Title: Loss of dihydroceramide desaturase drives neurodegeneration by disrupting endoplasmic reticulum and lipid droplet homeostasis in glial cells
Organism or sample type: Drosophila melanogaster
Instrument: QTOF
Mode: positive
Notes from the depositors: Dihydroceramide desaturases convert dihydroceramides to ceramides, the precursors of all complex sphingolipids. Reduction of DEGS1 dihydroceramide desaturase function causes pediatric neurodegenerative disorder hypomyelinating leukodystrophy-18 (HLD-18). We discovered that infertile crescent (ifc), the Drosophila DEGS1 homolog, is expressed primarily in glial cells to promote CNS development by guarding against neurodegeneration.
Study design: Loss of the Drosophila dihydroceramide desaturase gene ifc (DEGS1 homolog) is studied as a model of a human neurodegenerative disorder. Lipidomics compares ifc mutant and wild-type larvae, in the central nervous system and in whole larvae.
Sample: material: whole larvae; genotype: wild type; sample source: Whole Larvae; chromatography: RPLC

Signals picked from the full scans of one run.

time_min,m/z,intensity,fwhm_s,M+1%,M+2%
21.01,642.603,1.9e3,6,-,-
21.02,832.239,1.9e3,6,77,81
21.02,773.273,1.6e3,6,-,-
21.03,663.533,2.5e3,6,51,-
21.03,756.562,1.5e3,20,-,-
21.05,774.271,1.5e3,5,-,-
21.06,772.273,2.1e3,6,-,-
21.06,739.584,5.1e3,13,44,20
21.06,818.723,1.6e3,15,68,-
21.07,755.559,2.6e3,14,-,-
21.08,734.629,5.0e3,15,61,-
21.08,364.234,1.8e3,169,-,-
21.08,814.670,1.4e3,6,-,-
21.11,696.614,1.8e3,13,67,-
21.12,701.568,1.6e3,12,69,-
21.17,788.894,5.3e3,7,59,-
21.18,737.563,1.7e3,9,48,-
21.19,727.584,1.6e3,16,-,-
21.22,722.628,1.5e3,18,46,-
21.23,705.543,9.0e3,6,44,20
21.23,740.676,2.0e3,5,69,-
21.23,725.640,1.4e3,7,-,-
21.24,754.692,5.0e3,6,47,17
21.25,768.707,7.7e3,5,50,18
21.25,800.716,3.6e3,6,49,23
21.26,699.595,2.3e3,7,60,-
21.26,786.700,1.7e3,6,56,-
21.27,721.577,2.6e3,6,-,-
21.30,781.711,2.9e3,14,35,-
21.31,751.655,2.2e3,6,67,-
21.32,216.923,1.7e3,184,-,-
21.38,158.964,1.4e3,212,-,-
21.43,794.723,8.2e3,13,-,-
21.43,780.707,5.5e3,14,-,-
21.44,733.562,2.3e3,15,32,-
21.44,766.691,1.8e3,15,69,-
21.45,795.726,4.6e3,6,34,-
21.49,820.738,7.5e3,9,61,18
21.49,778.681,1.4e3,14,-,-
21.50,777.671,1.7e3,8,-,-
21.50,757.574,9.6e3,13,54,22
21.50,806.722,4.8e3,8,51,-
21.52,764.663,3.3e3,12,32,-
21.53,792.707,1.8e3,10,-,-
21.54,698.629,2.8e3,7,47,-
21.54,848.292,2.1e3,6,-,-
21.54,847.292,2.1e3,5,-,-
21.55,703.584,2.5e3,6,48,-
21.55,832.738,2.2e3,12,64,-
21.56,783.589,5.2e3,9,56,24
21.56,846.754,3.3e3,14,71,-
21.56,846.291,2.4e3,5,-,-
21.56,123.089,2.3e3,35,-,-
21.59,274.156,1.6e3,126,-,-
21.59,109.075,1.3e3,12,-,-
21.60,788.676,2.1e3,14,75,39
21.61,724.644,3.5e3,14,62,-
21.62,729.600,2.9e3,13,55,-
21.62,745.576,1.5e3,14,68,-
21.63,808.736,1.5e3,19,-,-
21.67,793.631,2.0e3,12,-,-
21.77,149.023,1.4e3,56,-,-
21.78,755.615,2.3e3,11,53,-
21.78,750.660,2.2e3,13,-,-
21.79,261.131,1.4e3,14,-,-
21.80,205.069,1.5e3,143,-,-
21.84,753.671,3.3e3,5,-,-
21.84,754.685,2.9e3,6,50,-
21.85,768.707,4.9e3,5,48,-
21.85,467.410,2.1e3,5,-,-
21.89,779.686,4.6e3,6,-,-
21.89,226.213,1.4e3,21,-,-
21.89,794.722,6.3e3,6,57,-
21.89,780.700,4.4e3,6,39,-
21.90,736.542,1.5e3,195,-,-
21.93,820.738,4.4e3,8,60,-
21.94,806.715,3.0e3,7,56,-
21.95,805.702,3.4e3,12,-,-
21.97,920.311,2.3e3,6,-,-
21.98,792.696,4.5e3,15,-,-
21.98,921.311,2.2e3,6,-,-
21.99,874.785,5.4e3,13,58,-
21.99,922.309,2.2e3,5,51,-
22.00,811.620,7.0e3,12,50,23
22.00,846.754,1.6e3,13,-,-
22.01,860.770,3.8e3,13,65,-
22.02,100.076,1.8e3,27,-,-
22.03,82.945,1.3e3,39,-,-
22.04,363.231,4.4e3,260,-,-
22.06,793.699,1.5e3,17,-,-
22.08,123.090,2.0e3,32,-,-
22.10,838.638,1.5e3,10,52,-
22.11,731.616,4.0e3,9,-,-
22.11,831.718,1.8e3,13,-,-
22.11,92.012,1.5e3,17,-,-
22.11,876.792,1.4e3,12,-,-
22.13,726.660,6.1e3,6,40,-
22.13,817.708,4.4e3,10,37,-
22.13,900.800,1.7e3,9,-,-
22.13,732.619,2.0e3,6,-,-
